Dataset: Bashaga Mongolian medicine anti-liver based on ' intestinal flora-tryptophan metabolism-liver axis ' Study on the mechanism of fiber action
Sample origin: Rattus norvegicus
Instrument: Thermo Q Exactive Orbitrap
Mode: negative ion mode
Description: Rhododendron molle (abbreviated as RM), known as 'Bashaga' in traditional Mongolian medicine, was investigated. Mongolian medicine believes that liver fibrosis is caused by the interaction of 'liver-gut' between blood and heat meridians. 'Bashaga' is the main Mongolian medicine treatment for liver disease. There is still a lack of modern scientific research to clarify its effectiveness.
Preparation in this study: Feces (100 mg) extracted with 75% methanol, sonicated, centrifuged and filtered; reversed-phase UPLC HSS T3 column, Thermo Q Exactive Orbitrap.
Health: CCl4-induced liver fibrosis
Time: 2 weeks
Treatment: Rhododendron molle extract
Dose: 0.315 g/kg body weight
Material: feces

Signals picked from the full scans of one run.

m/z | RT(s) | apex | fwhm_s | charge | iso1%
250.9977 | 100 | 8.7e4 | 15 | - | -
458.0238 | 100 | 7.7e4 | 9 | - | -
308.9707 | 100 | 5.8e4 | 17 | - | -
327.0502 | 100 | 5.7e4 | 11 | - | -
228.9841 | 100 | 4.8e4 | 17 | - | -
206.0122 | 100 | 4.7e4 | 13 | - | -
241.0020 | 102 | 4.9e5 | 11 | - | -
266.0880 | 102 | 3.8e5 | 11 | - | -
177.0396 | 102 | 2.0e5 | 13 | - | -
224.0229 | 102 | 1.6e5 | 17 | - | -
222.9913 | 102 | 1.6e5 | 13 | - | -
160.0605 | 102 | 1.3e5 | 17 | - | -
207.0503 | 102 | 1.2e5 | 9 | - | -
311.0984 | 102 | 1.2e5 | 13 | - | -
152.9852 | 102 | 1.2e5 | 9 | - | -
284.0444 | 102 | 1.1e5 | 17 | - | -
110.9744 | 102 | 1.1e5 | 15 | - | -
357.1038 | 102 | 1.1e5 | 17 | - | -
318.9994 | 102 | 9.9e4 | 11 | - | -
194.0120 | 102 | 8.9e4 | 17 | - | -
192.9917 | 102 | 8.6e4 | 13 | - | -
202.0713 | 102 | 8.0e4 | 15 | - | -
291.0769 | 102 | 7.9e4 | 9 | - | -
251.0770 | 102 | 7.4e4 | 13 | - | -
142.0498 | 102 | 6.8e4 | 15 | - | -
234.0615 | 102 | 6.4e4 | 19 | - | -
216.0983 | 102 | 6.2e4 | 19 | - | -
100.0390 | 102 | 5.8e4 | 11 | - | -
236.0772 | 102 | 5.3e4 | 9 | - | -
191.0552 | 102 | 5.1e4 | 24 | - | -
129.0181 | 102 | 4.8e4 | 30 | - | -
281.0448 | 102 | 4.0e4 | 22 | - | -
297.1201 | 102 | 4.0e4 | 17 | - | -
269.0087 | 102 | 3.8e4 | 9 | - | -
239.1147 | 102 | 3.4e4 | 13 | - | -
194.9961 | 104 | 5.0e5 | 9 | - | -
238.1293 | 104 | 4.4e5 | 9 | - | -
252.0181 | 104 | 4.0e5 | 17 | - | -
234.0186 | 104 | 3.4e5 | 11 | - | -
549.1671 | 104 | 3.3e5 | 11 | - | -
220.0393 | 104 | 3.1e5 | 9 | - | -
169.0166 | 104 | 3.0e5 | 17 | - | -
445.1310 | 104 | 2.9e5 | 11 | - | -
503.1616 | 104 | 2.8e5 | 11 | - | -
310.0136 | 104 | 2.6e5 | 9 | - | -
211.0275 | 104 | 2.5e5 | 15 | - | -
182.0562 | 104 | 2.2e5 | 9 | - | -
307.0717 | 104 | 2.2e5 | 11 | - | -
282.0287 | 104 | 2.1e5 | 15 | - | -
217.0824 | 104 | 2.1e5 | 11 | - | -
274.1045 | 104 | 2.0e5 | 13 | - | -
285.0220 | 104 | 2.0e5 | 9 | - | -
566.1569 | 104 | 1.9e5 | 13 | - | -
168.0769 | 104 | 1.8e5 | 9 | - | -
230.0778 | 104 | 1.8e5 | 13 | - | -
196.0720 | 104 | 1.6e5 | 9 | - | -
200.0670 | 104 | 1.5e5 | 11 | - | -
193.0168 | 104 | 1.4e5 | 11 | - | -
239.0227 | 104 | 1.4e5 | 9 | - | -
428.1403 | 104 | 1.3e5 | 13 | - | -
244.0936 | 104 | 1.3e5 | 9 | - | -
665.2140 | 104 | 1.2e5 | 13 | - | -
167.0010 | 104 | 1.2e5 | 11 | - | -
152.0107 | 104 | 1.2e5 | 9 | - | -
243.0983 | 104 | 1.2e5 | 9 | - | -
174.0763 | 104 | 1.2e5 | 11 | - | -
145.0971 | 104 | 1.2e5 | 9 | - | -
173.0922 | 104 | 1.2e5 | 11 | - | -
253.0928 | 104 | 1.1e5 | 9 | - | -
301.9842 | 104 | 1.1e5 | 15 | - | -
374.0944 | 104 | 1.1e5 | 13 | - | -
186.0512 | 104 | 1.0e5 | 11 | - | -
268.0496 | 104 | 9.9e4 | 15 | - | -
254.0338 | 104 | 9.8e4 | 17 | - | -
305.1353 | 104 | 9.6e4 | 13 | - | -
301.1040 | 104 | 9.5e4 | 15 | - | -
164.9853 | 104 | 9.1e4 | 6 | - | -
188.0920 | 104 | 9.1e4 | 15 | - | -
266.0338 | 104 | 9.1e4 | 6 | - | -
164.0012 | 104 | 8.5e4 | 15 | - | -
232.0394 | 104 | 8.4e4 | 9 | - | -
146.0560 | 104 | 8.2e4 | 9 | - | -
231.0981 | 104 | 8.2e4 | 6 | - | -
225.0988 | 104 | 7.9e4 | 13 | - | -
252.0987 | 104 | 7.7e4 | 9 | - | -
227.1145 | 104 | 7.6e4 | 13 | - | -
253.0024 | 104 | 7.6e4 | 9 | - | -
166.0976 | 104 | 7.6e4 | 9 | - | -
209.0660 | 104 | 7.5e4 | 24 | - | -
165.9805 | 104 | 7.5e4 | 6 | - | -
176.0555 | 104 | 7.4e4 | 13 | - | -
250.0500 | 104 | 7.4e4 | 9 | - | -
183.0324 | 104 | 7.3e4 | 9 | - | -
302.9924 | 104 | 7.1e4 | 13 | - | -
308.1349 | 104 | 7.0e4 | 15 | - | -
155.0452 | 104 | 7.0e4 | 13 | - | -
189.0622 | 104 | 6.9e4 | 9 | - | -
201.0874 | 104 | 6.8e4 | 15 | - | -
267.0723 | 104 | 6.7e4 | 11 | - | -
278.1243 | 104 | 6.6e4 | 15 | - | -
184.0719 | 104 | 6.6e4 | 9 | - | -
299.1359 | 104 | 6.2e4 | 11 | - | -
309.0758 | 104 | 6.0e4 | 9 | - | -
346.0991 | 104 | 6.0e4 | 9 | - | -
383.0520 | 104 | 5.8e4 | 11 | - | -
262.0931 | 104 | 5.7e4 | 17 | - | -
218.0664 | 104 | 5.4e4 | 24 | - | -
174.0399 | 104 | 5.4e4 | 15 | - | -
313.1405 | 104 | 5.4e4 | 9 | - | -
333.1303 | 104 | 5.4e4 | 9 | - | -
303.1199 | 104 | 5.3e4 | 9 | - | -
264.0296 | 104 | 5.2e4 | 11 | - | -
214.0827 | 104 | 5.2e4 | 11 | - | -
284.9813 | 104 | 5.0e4 | 11 | - | -
245.0776 | 104 | 4.9e4 | 15 | - | -
296.0807 | 104 | 4.9e4 | 9 | - | -
327.1304 | 104 | 4.9e4 | 11 | - | -
459.1354 | 104 | 4.7e4 | 11 | - | -
327.0935 | 104 | 4.7e4 | 15 | - | -
172.0605 | 104 | 4.7e4 | 11 | - | -
269.0336 | 104 | 4.6e4 | 13 | - | -
230.1141 | 104 | 4.5e4 | 15 | - | -
171.0765 | 104 | 4.4e4 | 9 | - | -
158.0812 | 104 | 4.4e4 | 11 | - | -
222.0978 | 104 | 4.3e4 | 9 | - | -
288.9886 | 104 | 4.3e4 | 19 | - | -
338.1458 | 104 | 4.3e4 | 11 | - | -
260.0886 | 104 | 4.1e4 | 22 | - | -
267.0181 | 104 | 4.1e4 | 15 | - | -
323.0986 | 104 | 4.1e4 | 15 | - | -
251.0340 | 104 | 4.0e4 | 9 | - | -
190.0713 | 104 | 4.0e4 | 21 | - | -
319.1508 | 104 | 3.8e4 | 9 | - | -
215.0667 | 104 | 3.8e4 | 13 | - | -
272.0887 | 104 | 3.7e4 | 9 | - | -
294.0290 | 104 | 3.7e4 | 22 | - | -
232.0282 | 104 | 3.7e4 | 13 | - | -
248.0777 | 104 | 3.3e4 | 9 | - | -
171.0402 | 107 | 3.0e5 | 13 | - | -
318.1304 | 107 | 2.8e5 | 13 | 1 | 11
266.0630 | 107 | 1.3e5 | 9 | - | -
288.1201 | 107 | 1.0e5 | 11 | - | -
264.1452 | 107 | 8.7e4 | 11 | - | -
207.0803 | 107 | 7.7e4 | 9 | - | -
292.1401 | 107 | 6.5e4 | 9 | - | -
138.0661 | 107 | 6.4e4 | 32 | - | -
486.1576 | 107 | 6.1e4 | 9 | - | -
202.1079 | 107 | 6.0e4 | 11 | - | -
337.0781 | 107 | 5.9e4 | 11 | - | -
171.0514 | 107 | 5.7e4 | 11 | - | -
262.0568 | 107 | 5.1e4 | 13 | - | -
143.0451 | 107 | 4.7e4 | 13 | - | -
536.1474 | 107 | 4.7e4 | 9 | - | -
295.0660 | 107 | 4.6e4 | 9 | - | -
144.0291 | 107 | 4.6e4 | 13 | - | -
289.1041 | 107 | 4.4e4 | 9 | - | -
128.0453 | 107 | 4.4e4 | 11 | - | -
272.1099 | 107 | 4.2e4 | 9 | - | -
232.0822 | 107 | 4.1e4 | 17 | - | -
215.1031 | 107 | 3.5e4 | 9 | - | -
140.0341 | 107 | 3.5e4 | 20 | - | -
248.1136 | 107 | 3.4e4 | 13 | - | -
728.2089 | 107 | 3.3e4 | 9 | - | -
306.1127 | 109 | 1.3e5 | 11 | - | -
338.1094 | 109 | 7.4e4 | 20 | - | -
327.9321 | 109 | 4.8e4 | 11 | - | -
329.9290 | 109 | 4.4e4 | 23 | - | -
277.1404 | 109 | 4.4e4 | 11 | - | -
214.8794 | 111 | 3.6e5 | 17 | - | -
146.9648 | 111 | 3.2e5 | 38 | - | -
168.8860 | 111 | 1.2e5 | 36 | - | -
186.8967 | 111 | 8.3e4 | 17 | - | -
216.8760 | 111 | 7.8e4 | 17 | - | -
170.8831 | 111 | 5.5e4 | 34 | - | -
257.8190 | 111 | 4.2e4 | 11 | - | -
241.8986 | 113 | 6.2e5 | 36 | - | -
195.8101 | 113 | 5.8e5 | 36 | - | -
209.9484 | 113 | 4.5e5 | 34 | 1 | 11
199.8042 | 113 | 3.5e5 | 36 | - | -
195.9052 | 113 | 3.4e5 | 36 | - | -
178.8331 | 113 | 1.8e5 | 36 | - | -
176.8360 | 113 | 1.8e5 | 38 | - | -
193.8148 | 113 | 3.3e4 | 34 | - | -
240.9017 | 115 | 1.7e5 | 36 | - | -
225.9261 | 115 | 1.5e5 | 34 | - | -
191.9454 | 115 | 1.2e5 | 41 | - | -
157.8999 | 115 | 1.0e5 | 9 | - | -
213.9159 | 115 | 8.7e4 | 34 | - | -
239.9029 | 115 | 7.3e4 | 40 | - | -
176.8739 | 115 | 7.3e4 | 7 | - | -
205.8602 | 115 | 6.4e4 | 51 | - | -
249.8916 | 115 | 5.5e4 | 30 | - | -
245.8359 | 115 | 4.8e4 | 7 | - | -
180.9180 | 115 | 4.1e4 | 38 | - | -
219.8448 | 115 | 4.1e4 | 38 | - | -
116.9236 | 115 | 4.0e4 | 17 | - | -
192.9581 | 115 | 4.0e4 | 30 | - | -
320.8859 | 115 | 3.8e4 | 38 | - | -
164.8350 | 115 | 3.5e4 | 26 | - | -
122.8929 | 118 | 2.7e5 | 15 | - | -
207.9180 | 118 | 1.8e5 | 38 | - | -
163.9277 | 118 | 1.3e5 | 53 | - | -
224.9083 | 118 | 1.3e5 | 34 | - | -
163.8964 | 118 | 1.0e5 | 38 | - | -
244.8964 | 118 | 8.8e4 | 34 | - | -
198.9357 | 118 | 7.2e4 | 41 | - | -
253.8426 | 118 | 6.4e4 | 38 | - | -
105.0180 | 118 | 6.2e4 | 24 | - | -
197.9055 | 118 | 4.5e4 | 23 | - | -
197.8889 | 118 | 4.3e4 | 34 | - | -
233.8431 | 118 | 4.3e4 | 30 | - | -
172.8625 | 118 | 3.7e4 | 51 | - | -
127.8690 | 120 | 9.7e4 | 30 | - | -
226.9086 | 120 | 6.8e4 | 32 | - | -
218.8759 | 120 | 6.6e4 | 36 | - | -
197.9016 | 120 | 4.6e4 | 40 | - | -
249.8485 | 122 | 6.2e5 | 34 | - | -
251.8456 | 122 | 4.2e5 | 32 | - | -
276.8676 | 122 | 3.8e5 | 30 | - | -
205.8390 | 122 | 2.0e5 | 30 | - | -
207.8360 | 122 | 1.6e5 | 32 | - | -
231.8822 | 122 | 1.5e5 | 27 | - | -
125.8719 | 122 | 1.4e5 | 32 | - | -
102.9474 | 122 | 1.3e5 | 67 | - | -
278.8646 | 122 | 1.2e5 | 30 | - | -
232.8582 | 122 | 1.2e5 | 30 | - | -
157.8619 | 122 | 1.1e5 | 36 | - | -
203.8447 | 122 | 1.0e5 | 38 | - | -
204.8630 | 122 | 9.4e4 | 30 | - | -
303.8865 | 122 | 8.5e4 | 25 | - | -
196.8844 | 122 | 7.8e4 | 38 | - | -
209.8332 | 122 | 7.7e4 | 30 | - | -
206.8601 | 122 | 7.7e4 | 30 | - | -
215.8679 | 122 | 7.4e4 | 28 | - | -
208.9358 | 122 | 7.0e4 | 34 | - | -
235.8434 | 122 | 6.5e4 | 32 | - | -
205.8523 | 122 | 6.4e4 | 32 | - | -
188.8575 | 122 | 6.2e4 | 36 | - | -
161.8488 | 122 | 6.1e4 | 30 | - | -
159.8590 | 122 | 6.1e4 | 32 | - | -
149.9120 | 122 | 5.8e4 | 36 | - | -
261.8748 | 122 | 5.6e4 | 27 | - | -
188.9119 | 122 | 5.4e4 | 36 | - | -
233.8793 | 122 | 5.1e4 | 30 | - | -
180.8987 | 122 | 4.5e4 | 38 | - | -
123.9007 | 122 | 4.4e4 | 40 | - | -
142.8747 | 122 | 4.2e4 | 25 | - | -
177.8438 | 122 | 4.0e4 | 38 | - | -
291.8835 | 122 | 3.9e4 | 30 | - | -
187.8727 | 122 | 3.8e4 | 21 | - | -
295.8432 | 122 | 3.7e4 | 28 | - | -
341.8360 | 122 | 3.4e4 | 28 | - | -
146.9375 | 124 | 6.1e5 | 67 | 1 | 3
190.9276 | 124 | 3.8e5 | 59 | - | -
258.9014 | 124 | 1.0e5 | 25 | - | -
124.8899 | 124 | 9.9e4 | 38 | - | -
327.5604 | 124 | 8.3e4 | 13 | - | -
324.8459 | 124 | 8.0e4 | 34 | - | -
242.8871 | 124 | 5.7e4 | 30 | - | -
163.8459 | 124 | 5.4e4 | 30 | - | -
230.8741 | 124 | 5.2e4 | 28 | - | -
189.8503 | 124 | 4.7e4 | 38 | - | -
179.8409 | 124 | 4.5e4 | 32 | - | -
268.9197 | 124 | 4.4e4 | 17 | - | -
326.8462 | 124 | 4.1e4 | 28 | - | -
250.8455 | 124 | 4.0e4 | 21 | - | -
118.9973 | 124 | 3.8e4 | 8 | - | -
206.8238 | 124 | 3.8e4 | 26 | - | -
174.8630 | 124 | 3.7e4 | 49 | - | -
307.8558 | 126 | 2.1e5 | 36 | - | -
259.8775 | 126 | 1.8e5 | 30 | - | -
133.0130 | 126 | 1.4e5 | 17 | - | -
216.8803 | 126 | 1.0e5 | 34 | - | -
203.8551 | 126 | 9.7e4 | 38 | - | -
286.8964 | 126 | 8.6e4 | 25 | - | -
278.8530 | 126 | 7.9e4 | 34 | - | -
189.8653 | 126 | 7.6e4 | 36 | - | -
241.9110 | 126 | 6.9e4 | 30 | - | -
278.8411 | 126 | 6.3e4 | 34 | - | -
205.9148 | 126 | 6.0e4 | 36 | - | -
214.8918 | 126 | 5.3e4 | 30 | - | -
263.8660 | 126 | 3.9e4 | 51 | - | -
144.9422 | 126 | 3.6e4 | 61 | - | -
146.9223 | 128 | 1.2e5 | 70 | - | -
179.9353 | 128 | 1.1e5 | 53 | - | -
234.8553 | 128 | 8.7e4 | 30 | - | -
217.8534 | 128 | 6.2e4 | 53 | - | -
153.0216 | 128 | 6.1e4 | 17 | - | -
163.9126 | 128 | 6.1e4 | 49 | - | -
217.8651 | 128 | 5.9e4 | 30 | - | -
152.8938 | 128 | 4.3e4 | 26 | - | -
178.9150 | 128 | 4.2e4 | 36 | - | -
209.9181 | 128 | 3.9e4 | 32 | - | -
228.9041 | 128 | 3.8e4 | 30 | - | -
257.8563 | 128 | 3.7e4 | 38 | - | -
196.9256 | 128 | 3.6e4 | 34 | - | -
308.8636 | 128 | 3.5e4 | 42 | - | -
310.0134 | 130 | 9.8e4 | 11 | - | -
104.9267 | 130 | 6.6e4 | 40 | - | -
168.0768 | 130 | 4.6e4 | 11 | - | -
222.8293 | 132 | 6.5e5 | 38 | - | -
224.8264 | 132 | 6.1e5 | 38 | - | -
226.8235 | 132 | 2.0e5 | 36 | - | -
180.8301 | 132 | 6.7e4 | 34 | - | -
273.9468 | 132 | 5.2e4 | 17 | - | -
214.8586 | 132 | 4.2e4 | 46 | - | -
324.9484 | 132 | 3.9e4 | 13 | - | -
220.8339 | 132 | 3.9e4 | 36 | - | -
247.8532 | 132 | 3.6e4 | 32 | - | -
112.9979 | 132 | 3.5e4 | 59 | - | -
146.0447 | 134 | 4.3e5 | 17 | 1 | 5
245.9706 | 134 | 1.1e5 | 17 | - | -
270.9104 | 134 | 6.3e4 | 13 | - | -
217.0824 | 134 | 5.8e4 | 27 | - | -
116.9228 | 134 | 4.5e4 | 32 | - | -
237.9696 | 134 | 4.2e4 | 15 | - | -
272.9077 | 134 | 3.6e4 | 13 | - | -
260.9939 | 136 | 8.6e4 | 15 | - | -
278.9920 | 136 | 8.2e4 | 15 | - | -
228.9674 | 136 | 5.0e4 | 21 | - | -
229.9154 | 136 | 4.1e4 | 21 | - | -
116.0341 | 136 | 3.7e4 | 26 | - | -
206.1027 | 136 | 3.6e4 | 32 | - | -
106.9424 | 136 | 3.4e4 | 44 | - | -
103.9189 | 139 | 2.4e5 | 57 | - | -
262.0018 | 139 | 2.2e5 | 15 | 1 | 9
297.9824 | 139 | 7.5e4 | 15 | - | -
207.0503 | 139 | 6.9e4 | 34 | - | -
208.0278 | 139 | 6.5e4 | 32 | - | -
215.9959 | 139 | 5.7e4 | 13 | - | -
172.0605 | 139 | 5.5e4 | 21 | - | -
322.1141 | 139 | 5.5e4 | 25 | - | -
231.8943 | 139 | 4.5e4 | 68 | - | -
213.8825 | 139 | 4.2e4 | 51 | - | -
247.9985 | 139 | 4.0e4 | 15 | - | -
315.9214 | 139 | 3.9e4 | 13 | - | -
294.9741 | 139 | 3.7e4 | 11 | - | -
304.9839 | 139 | 3.6e4 | 11 | - | -
217.9962 | 139 | 3.6e4 | 11 | - | -
218.0117 | 139 | 3.4e4 | 19 | - | -
355.9749 | 141 | 7.8e4 | 11 | - | -
177.4831 | 141 | 5.6e4 | 11 | - | -
182.0450 | 141 | 4.9e4 | 21 | - | -
151.0060 | 143 | 4.6e4 | 11 | - | -
238.0023 | 143 | 4.0e4 | 13 | - | -
139.0501 | 145 | 4.9e5 | 9 | - | -
227.9363 | 145 | 3.6e5 | 9 | - | -
218.1028 | 145 | 3.6e5 | 11 | 1 | 7
225.0910 | 145 | 3.5e5 | 8 | - | -
188.0015 | 145 | 3.0e5 | 9 | - | -
228.0621 | 145 | 2.8e5 | 17 | - | -
187.1080 | 145 | 2.6e5 | 13 | - | -
184.0719 | 145 | 2.4e5 | 11 | - | -
245.0776 | 145 | 2.4e5 | 15 | - | -
288.1200 | 145 | 2.3e5 | 27 | - | -
209.0119 | 145 | 2.3e5 | 9 | - | -
399.1143 | 145 | 2.2e5 | 11 | - | -
140.0818 | 145 | 2.0e5 | 6 | - | -
198.0877 | 145 | 1.8e5 | 11 | - | -
101.0231 | 145 | 1.6e5 | 11 | - | -
254.0702 | 145 | 1.6e5 | 6 | - | -
238.9761 | 145 | 1.4e5 | 9 | - | -
306.1128 | 145 | 1.3e5 | 8 | - | -
178.0170 | 145 | 1.3e5 | 9 | - | -
244.9389 | 145 | 1.3e5 | 11 | - | -
359.1570 | 145 | 1.2e5 | 13 | - | -
204.0870 | 145 | 1.2e5 | 13 | - | -
153.0295 | 145 | 1.2e5 | 8 | - | -
318.1304 | 145 | 1.1e5 | 11 | - | -
243.0000 | 145 | 1.1e5 | 8 | - | -
250.0025 | 145 | 1.1e5 | 11 | - | -
217.1188 | 145 | 1.1e5 | 8 | - | -
150.0411 | 145 | 1.1e5 | 6 | - | -
250.0388 | 145 | 1.0e5 | 11 | - | -
187.0716 | 145 | 1.0e5 | 8 | - | -
283.9979 | 145 | 1.0e5 | 6 | - | -
200.9968 | 145 | 9.8e4 | 9 | - | -
200.9489 | 145 | 9.4e4 | 13 | - | -
163.0060 | 145 | 9.4e4 | 9 | - | -
473.1509 | 145 | 8.7e4 | 11 | - | -
233.9720 | 145 | 8.2e4 | 8 | - | -
264.1451 | 145 | 7.7e4 | 8 | - | -
312.0546 | 145 | 7.5e4 | 8 | - | -
231.0981 | 145 | 7.3e4 | 9 | - | -
208.9690 | 145 | 7.1e4 | 6 | - | -
185.0446 | 145 | 6.9e4 | 8 | - | -
289.1404 | 145 | 6.9e4 | 8 | - | -
321.1301 | 145 | 6.9e4 | 11 | - | -
228.0985 | 145 | 6.7e4 | 8 | - | -
388.0452 | 145 | 6.7e4 | 14 | - | -
244.0935 | 145 | 6.2e4 | 13 | - | -
277.0386 | 145 | 6.2e4 | 6 | - | -
266.0703 | 145 | 6.1e4 | 8 | - | -
185.0559 | 145 | 5.9e4 | 29 | - | -
242.0779 | 145 | 5.9e4 | 9 | - | -
301.9542 | 145 | 5.5e4 | 11 | - | -
254.0338 | 145 | 5.5e4 | 11 | - | -
234.0071 | 145 | 5.4e4 | 19 | - | -
157.0244 | 145 | 5.4e4 | 8 | - | -
335.1459 | 145 | 5.4e4 | 13 | - | -
